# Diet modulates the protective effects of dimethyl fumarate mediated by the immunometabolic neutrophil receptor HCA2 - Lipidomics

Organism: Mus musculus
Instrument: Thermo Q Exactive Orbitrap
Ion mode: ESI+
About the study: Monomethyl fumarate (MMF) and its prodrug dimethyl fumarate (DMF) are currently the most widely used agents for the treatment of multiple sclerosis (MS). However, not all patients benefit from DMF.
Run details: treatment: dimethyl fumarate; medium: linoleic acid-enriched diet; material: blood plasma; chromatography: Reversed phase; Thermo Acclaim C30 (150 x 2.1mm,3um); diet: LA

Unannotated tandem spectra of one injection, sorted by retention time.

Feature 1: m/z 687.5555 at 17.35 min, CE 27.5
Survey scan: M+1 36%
strong (>30%): 687.5524 91.9536 465.3933
medium (5-30%): 94.1154 53.9608

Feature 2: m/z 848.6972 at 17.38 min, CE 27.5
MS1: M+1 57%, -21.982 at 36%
strong (>30%): 848.6974 91.9523
medium (5-30%): 184.0742 429.0062 71.9041 389.1285

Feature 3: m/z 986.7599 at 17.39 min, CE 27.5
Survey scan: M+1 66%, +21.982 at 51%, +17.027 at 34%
strong (>30%): 282.2803
medium (5-30%): 91.9499 91.9554
weak (<5%): 727.8383 623.0601 126.8651 184.0746 447.2527

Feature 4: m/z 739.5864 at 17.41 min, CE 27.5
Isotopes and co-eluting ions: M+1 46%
strong (>30%): 739.5816 91.9513
medium (5-30%): 420.8135 239.9633 147.9188 242.1311 402.6720

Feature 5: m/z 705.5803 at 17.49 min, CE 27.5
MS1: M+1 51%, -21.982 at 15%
strong (>30%): 91.9529 705.5778
medium (5-30%): 481.2791 112.0593 124.9792 71.9450 227.2065 64.0795 320.3796 58.0022

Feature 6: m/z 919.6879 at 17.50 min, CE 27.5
strong (>30%): 91.9514 668.6322 792.6232
medium (5-30%): 86.0969 775.1166 346.9161 276.3278 109.9262

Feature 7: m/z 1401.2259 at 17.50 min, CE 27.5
strong (>30%): 766.6106 765.6050 658.6136 659.6182
medium (5-30%): 439.3806 462.3622 565.4218 953.1660 887.8815 1045.3044 732.3495 524.5784 451.2938 533.7121 489.8752

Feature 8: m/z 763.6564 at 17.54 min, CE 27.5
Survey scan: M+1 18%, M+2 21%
strong (>30%): 91.9525 298.1750
medium (5-30%): 623.4259 236.8857 180.9194

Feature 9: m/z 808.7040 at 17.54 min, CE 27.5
strong (>30%): 264.2694 184.0740
medium (5-30%): 91.9506 252.2681 282.2796 146.9823 86.0969 180.9659 264.2412 630.6579
weak (<5%): 259.2384 325.2608 135.1177 304.9298 59.0740 61.0654

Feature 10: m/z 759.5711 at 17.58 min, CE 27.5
strong (>30%): 184.0741
medium (5-30%): 91.9522 691.5737 185.0772 73.0662
weak (<5%): 394.2744 300.7905

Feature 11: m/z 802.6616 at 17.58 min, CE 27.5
strong (>30%): 184.0741
medium (5-30%): 135.0033 91.9530 60.0813 290.9823

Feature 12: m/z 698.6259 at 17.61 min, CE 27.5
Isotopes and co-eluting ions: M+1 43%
strong (>30%): 91.9536
medium (5-30%): 91.9474 121.9776 236.0092 358.1978 120.1200 75.0860 97.9548

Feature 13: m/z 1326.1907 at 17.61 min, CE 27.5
strong (>30%): 91.9523 658.6082 659.6157 1129.9825 1034.4681
medium (5-30%): 690.5784 144.8290 480.2010

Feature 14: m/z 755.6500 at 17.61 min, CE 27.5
strong (>30%): 91.9497 528.4600
medium (5-30%): 75.9964 314.8812 167.0141 232.9689 429.1747

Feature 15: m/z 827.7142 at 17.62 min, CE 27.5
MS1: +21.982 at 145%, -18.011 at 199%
strong (>30%): 264.2699 265.2725 91.9489 184.0736 582.9391 779.7167
medium (5-30%): 735.9698 767.9834

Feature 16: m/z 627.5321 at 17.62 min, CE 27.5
strong (>30%): 91.9503 341.3077 95.0862 81.0702 71.0858 85.1015 334.0272 119.0866 240.1809 203.8167 260.7204 69.0903 171.0456
medium (5-30%): 100.9261

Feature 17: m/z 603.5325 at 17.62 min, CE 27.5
strong (>30%): 91.9526 95.0864 426.4719
medium (5-30%): 69.0703

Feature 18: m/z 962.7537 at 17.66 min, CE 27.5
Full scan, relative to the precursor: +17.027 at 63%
strong (>30%): 282.2800
medium (5-30%): 226.9521 91.9510 158.9644
weak (<5%): 90.9772

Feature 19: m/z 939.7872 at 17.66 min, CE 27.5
strong (>30%): 184.0741
medium (5-30%): 86.0970 91.9494
weak (<5%): 455.5370 845.5119 98.9652 756.6816 125.0006 78.0817 198.9030

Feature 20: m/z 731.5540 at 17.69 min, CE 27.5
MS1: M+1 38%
strong (>30%): 690.5750
medium (5-30%): 468.4132 490.3979 467.4108 91.9548 91.9490 439.3801 492.9471 183.1756 462.3660 440.3820 227.9899 473.3986 57.0704 387.1113 129.9903

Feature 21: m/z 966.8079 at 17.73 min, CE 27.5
strong (>30%): 184.0738
medium (5-30%): 91.9487 91.9550 185.0780 488.8003 597.8715 197.8516 172.1291 74.0345 127.8547 182.8466

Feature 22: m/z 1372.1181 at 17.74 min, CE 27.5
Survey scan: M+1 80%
strong (>30%): 705.5438 499.0252 729.9255 355.1247 420.7266 556.6985 367.7424 188.9711 277.0834 247.7434 111.9198

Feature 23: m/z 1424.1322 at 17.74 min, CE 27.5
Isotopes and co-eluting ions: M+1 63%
strong (>30%): 689.5717
medium (5-30%): 489.3920 467.4109
weak (<5%): 461.3568 439.3795

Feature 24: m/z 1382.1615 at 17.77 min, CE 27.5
strong (>30%): 715.5875 689.5715
medium (5-30%): 515.4081 489.3925 493.4279 433.3300 411.3485 461.3638 467.4103 543.4395 439.3814
weak (<5%): 521.4570

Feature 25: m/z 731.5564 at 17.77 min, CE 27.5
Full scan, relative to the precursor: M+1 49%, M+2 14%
strong (>30%): 184.0739 691.5735 91.9528
medium (5-30%): 285.9530 219.0991 151.9594 72.9290

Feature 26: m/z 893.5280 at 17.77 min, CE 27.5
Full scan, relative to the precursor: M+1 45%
strong (>30%): 90.9769 158.9646 91.9523
medium (5-30%): 226.9524 184.0753 138.8374 324.1696

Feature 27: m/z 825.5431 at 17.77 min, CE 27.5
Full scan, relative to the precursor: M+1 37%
strong (>30%): 91.9497 274.7898 107.0944 212.0023 565.2702
medium (5-30%): 135.0814 150.8884 237.9547

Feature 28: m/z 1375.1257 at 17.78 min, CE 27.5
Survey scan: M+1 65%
strong (>30%): 98.9881 399.8946 383.1730 156.0970 258.7874

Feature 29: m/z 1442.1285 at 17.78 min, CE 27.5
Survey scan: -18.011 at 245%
strong (>30%): 689.5636 690.5678 1211.8274 214.1034 589.1487 152.8822

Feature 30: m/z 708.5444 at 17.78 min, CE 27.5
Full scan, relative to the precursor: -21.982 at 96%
strong (>30%): 91.9543 91.9478 546.2813
medium (5-30%): 135.9656

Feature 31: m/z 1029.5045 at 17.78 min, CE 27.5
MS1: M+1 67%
strong (>30%): 226.9532 91.9494 158.9653 90.9771 384.8028 189.8226

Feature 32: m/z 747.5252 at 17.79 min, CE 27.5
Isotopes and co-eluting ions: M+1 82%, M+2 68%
strong (>30%): 80.9483
medium (5-30%): 91.9531 689.5714 353.3979 184.0739 410.7861 149.0469

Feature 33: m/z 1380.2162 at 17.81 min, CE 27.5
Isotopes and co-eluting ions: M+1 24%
strong (>30%): 412.3531 467.4076 494.4231 468.4130 352.3936 369.3403 847.4772 1146.9353 141.1134 237.0553

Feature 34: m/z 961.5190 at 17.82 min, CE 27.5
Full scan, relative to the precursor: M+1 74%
strong (>30%): 226.9525 158.9650 90.9770 91.9494
medium (5-30%): 438.7716 212.1620 116.1226

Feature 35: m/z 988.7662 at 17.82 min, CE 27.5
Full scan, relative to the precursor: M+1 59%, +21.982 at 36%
strong (>30%): 308.2959 282.2805 91.9495
medium (5-30%): 184.0737 226.9510 547.0134 159.8486 227.9867 73.8962

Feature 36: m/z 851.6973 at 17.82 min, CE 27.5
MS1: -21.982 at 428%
strong (>30%): 91.9511 668.6288 792.6069
medium (5-30%): 785.9108 462.2090 634.7954 298.7383 285.8123

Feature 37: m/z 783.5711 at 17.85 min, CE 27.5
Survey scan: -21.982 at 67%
strong (>30%): 184.0742 91.9528 715.5823
medium (5-30%): 185.0777 470.0033 343.8042 583.0667 370.1769 502.5648 57.0308

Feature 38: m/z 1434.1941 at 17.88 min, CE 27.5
strong (>30%): 741.6031 715.5870
medium (5-30%): 541.4254 519.4430 439.3795 461.3617
weak (<5%): 433.3285

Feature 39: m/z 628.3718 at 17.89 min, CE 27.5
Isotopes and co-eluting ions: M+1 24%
strong (>30%): 628.3768
medium (5-30%): 516.2524 91.9529 404.1228 588.0910 91.9478 229.2568 381.9044

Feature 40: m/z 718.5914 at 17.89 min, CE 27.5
strong (>30%): 91.9532 718.5991
medium (5-30%): 99.9089 205.7645 392.8301 132.9547

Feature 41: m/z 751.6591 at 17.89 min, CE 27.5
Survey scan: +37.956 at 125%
strong (>30%): 91.9537
medium (5-30%): 144.4398 345.6018 117.2029 293.3372 86.8489 80.8514 101.4425 134.8609

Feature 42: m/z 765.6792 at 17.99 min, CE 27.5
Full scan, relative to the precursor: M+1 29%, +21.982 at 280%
strong (>30%): 91.9520
medium (5-30%): 632.6576 264.7651 72.9081 209.1830 101.8665

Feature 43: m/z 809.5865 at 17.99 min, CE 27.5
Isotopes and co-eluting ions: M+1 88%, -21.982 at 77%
strong (>30%): 184.0742 741.6023 91.9545 91.9490
medium (5-30%): 518.2419 78.9972 155.0180 67.0334

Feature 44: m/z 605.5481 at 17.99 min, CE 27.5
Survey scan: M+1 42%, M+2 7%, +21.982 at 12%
strong (>30%): 605.5440 91.9486
medium (5-30%): 93.0373 385.9418 270.8037 528.3614 454.1759 430.1823 526.9011 121.0306 528.0181

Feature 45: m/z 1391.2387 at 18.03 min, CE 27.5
strong (>30%): 672.6290 741.6028
medium (5-30%): 541.4244 519.4442
weak (<5%): 439.3797 461.3618

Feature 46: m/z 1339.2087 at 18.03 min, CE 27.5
strong (>30%): 672.6297 673.6326
medium (5-30%): 689.5743 690.5707 461.3633 700.4803 718.9768 322.8051 100.0016
weak (<5%): 436.0910 241.8426 130.8933

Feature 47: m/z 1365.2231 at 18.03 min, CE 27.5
strong (>30%): 672.6277
medium (5-30%): 715.5866 718.8885 135.9525
weak (<5%): 386.9365 104.0493 114.1411

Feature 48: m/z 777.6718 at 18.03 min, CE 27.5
strong (>30%): 91.9495 143.9497 158.0206 132.9346 161.1655
medium (5-30%): 182.0588

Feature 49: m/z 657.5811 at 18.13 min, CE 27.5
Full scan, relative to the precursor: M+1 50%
strong (>30%): 657.5814 91.9534 640.9665 512.4280 364.3928 395.2200 91.9485
medium (5-30%): 51.9500

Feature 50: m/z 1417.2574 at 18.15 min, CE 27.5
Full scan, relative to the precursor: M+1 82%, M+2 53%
strong (>30%): 767.6238 672.6262 1019.4343 1355.5599
medium (5-30%): 405.7347 414.1961 695.3146

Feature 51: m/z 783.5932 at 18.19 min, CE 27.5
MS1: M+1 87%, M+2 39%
strong (>30%): 184.0739 91.9538 91.9477
medium (5-30%): 220.8486 355.9594 82.9172 185.0366 94.0641

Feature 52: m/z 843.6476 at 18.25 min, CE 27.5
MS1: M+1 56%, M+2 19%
strong (>30%): 184.0739
medium (5-30%): 843.6531 91.9536 91.9473
weak (<5%): 589.4232 86.0967 448.5491 704.1665 299.3724

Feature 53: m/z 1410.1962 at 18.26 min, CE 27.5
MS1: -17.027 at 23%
strong (>30%): 729.6080 703.5836
medium (5-30%): 529.4217 1111.6848 1186.5819 1374.4081 332.1696

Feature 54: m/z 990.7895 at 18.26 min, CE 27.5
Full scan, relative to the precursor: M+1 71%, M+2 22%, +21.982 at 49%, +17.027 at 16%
strong (>30%): 282.2802
medium (5-30%): 91.9538 420.7730 848.4132 353.6876 229.8024 305.8660 305.9731 311.7720
weak (<5%): 101.0926

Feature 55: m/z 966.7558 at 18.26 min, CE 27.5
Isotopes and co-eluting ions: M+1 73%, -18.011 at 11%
strong (>30%): 197.0813 91.9502
medium (5-30%): 125.0966 422.4071 470.8897 267.8395 314.2933 88.0554 179.0507

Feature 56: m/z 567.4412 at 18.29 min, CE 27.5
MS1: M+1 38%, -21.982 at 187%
strong (>30%): 91.9493 91.9546 425.9444 91.0534

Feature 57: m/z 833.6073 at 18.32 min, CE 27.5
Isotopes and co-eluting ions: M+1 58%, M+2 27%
strong (>30%): 91.9510 184.0739 575.9117 456.7404

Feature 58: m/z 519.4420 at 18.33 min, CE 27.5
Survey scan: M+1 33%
strong (>30%): 91.9491 95.0857 91.9541 81.0701 109.1024 62.9049 94.1099 234.2013

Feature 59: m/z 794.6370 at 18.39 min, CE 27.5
strong (>30%): 794.6354 91.9484 91.9543 197.0821
medium (5-30%): 585.8444 99.1088 201.9114 63.9251

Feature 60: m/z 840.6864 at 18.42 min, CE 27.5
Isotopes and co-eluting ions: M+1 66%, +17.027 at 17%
strong (>30%): 91.9498 197.0813 81.0704 737.2633 68.9246
medium (5-30%): 63.0385

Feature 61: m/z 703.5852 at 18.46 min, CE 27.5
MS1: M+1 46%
strong (>30%): 91.9524 703.5853 184.0746 695.8557 507.2733 404.2955 299.7582 83.0360
medium (5-30%): 109.1013 98.8782

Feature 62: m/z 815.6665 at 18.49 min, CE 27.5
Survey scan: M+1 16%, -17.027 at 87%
strong (>30%): 184.0741
medium (5-30%): 91.9542 91.9483
weak (<5%): 95.0862 754.9917 550.9034 81.0710 125.9805 185.9942 57.9152

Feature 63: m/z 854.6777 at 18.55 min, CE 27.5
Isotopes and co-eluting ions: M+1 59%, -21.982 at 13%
strong (>30%): 91.9492 60.0560 184.0743 744.7813 230.2180 213.2096
medium (5-30%): 62.0327
